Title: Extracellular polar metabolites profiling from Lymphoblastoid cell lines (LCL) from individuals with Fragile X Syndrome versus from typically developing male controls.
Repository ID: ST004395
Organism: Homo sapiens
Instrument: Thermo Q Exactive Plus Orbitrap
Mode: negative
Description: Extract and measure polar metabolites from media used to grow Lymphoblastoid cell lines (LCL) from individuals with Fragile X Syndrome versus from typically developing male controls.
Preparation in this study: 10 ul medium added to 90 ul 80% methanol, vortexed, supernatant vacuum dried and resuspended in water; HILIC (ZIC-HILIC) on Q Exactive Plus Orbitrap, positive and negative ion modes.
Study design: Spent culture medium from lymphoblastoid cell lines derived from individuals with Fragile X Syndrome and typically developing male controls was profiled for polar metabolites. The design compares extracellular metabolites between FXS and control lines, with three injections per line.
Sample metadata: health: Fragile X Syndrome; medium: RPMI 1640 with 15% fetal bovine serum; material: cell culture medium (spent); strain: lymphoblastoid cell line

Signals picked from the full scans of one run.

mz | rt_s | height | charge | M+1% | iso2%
83.024 | 861 | 5.6e5 | - | - | -
83.024 | 868 | 7.9e5 | - | - | -
107.035 | 869 | 2.5e6 | 1 | 5 | -
109.039 | 869 | 1.4e6 | - | - | -
145.051 | 869 | 1.2e6 | 1 | 7 | 6
131.035 | 869 | 9.3e5 | - | - | -
122.035 | 869 | 7.0e5 | 1 | 6 | -
148.051 | 869 | 6.7e5 | - | - | -
134.035 | 869 | 5.7e5 | - | - | -
118.040 | 869 | 5.6e5 | - | - | -
121.051 | 869 | 5.3e5 | - | - | -
157.051 | 869 | 5.3e5 | - | - | -
136.051 | 869 | 5.3e5 | - | - | -
130.040 | 869 | 5.1e5 | - | - | -
90.008 | 869 | 4.9e5 | - | - | -
120.056 | 869 | 4.6e5 | - | - | -
133.051 | 869 | 4.5e5 | - | - | -
98.023 | 871 | 4.5e5 | - | - | -
83.024 | 872 | 6.4e5 | - | - | -
80.964 | 872 | 4.7e5 | - | - | -
117.927 | 872 | 4.3e5 | - | - | -
130.086 | 874 | 6.3e5 | - | - | -
83.024 | 881 | 5.5e5 | - | - | -
94.979 | 885 | 3.8e6 | - | - | -
83.024 | 887 | 6.0e5 | - | - | -
91.029 | 887 | 5.6e5 | 1 | 8 | -
80.964 | 888 | 4.5e5 | - | - | -
94.979 | 891 | 3.5e6 | - | - | -
109.039 | 893 | 9.7e5 | - | - | -
91.029 | 902 | 4.4e5 | - | - | -
83.024 | 903 | 7.0e5 | - | - | -
80.964 | 903 | 4.8e5 | - | - | -
117.927 | 903 | 4.6e5 | - | - | -
89.023 | 906 | 1.9e6 | - | - | -
130.086 | 906 | 5.7e5 | - | - | -
109.039 | 907 | 1.0e6 | - | - | -
91.029 | 909 | 4.9e5 | - | - | -
83.024 | 910 | 7.1e5 | - | - | -
109.039 | 921 | 1.2e6 | - | - | -
83.024 | 921 | 8.4e5 | - | - | -
91.029 | 921 | 7.0e5 | 1 | 7 | -
134.035 | 921 | 5.9e5 | - | - | -
130.086 | 924 | 4.9e5 | - | - | -
80.964 | 924 | 4.4e5 | - | - | -
117.927 | 928 | 4.5e5 | - | - | -
94.979 | 931 | 3.8e6 | - | - | -
83.024 | 934 | 8.6e5 | - | - | -
80.964 | 934 | 4.6e5 | - | - | -
91.029 | 940 | 4.5e5 | - | - | -
117.927 | 940 | 4.5e5 | - | - | -
130.086 | 941 | 7.2e5 | - | - | -
83.024 | 946 | 7.1e5 | - | - | -
130.086 | 946 | 5.3e5 | - | - | -
117.927 | 946 | 4.4e5 | - | - | -
83.024 | 957 | 7.9e5 | 1 | 4 | -
91.029 | 957 | 5.1e5 | 1 | 7 | -
134.035 | 959 | 4.4e5 | 1 | 6 | -
94.979 | 960 | 3.3e6 | - | - | -
130.086 | 965 | 5.4e5 | - | - | -
91.029 | 969 | 4.9e5 | - | - | -
117.927 | 970 | 4.5e5 | - | - | -
109.039 | 975 | 1.3e6 | - | - | -
80.964 | 978 | 4.7e5 | - | - | -
83.024 | 985 | 7.1e5 | - | - | -
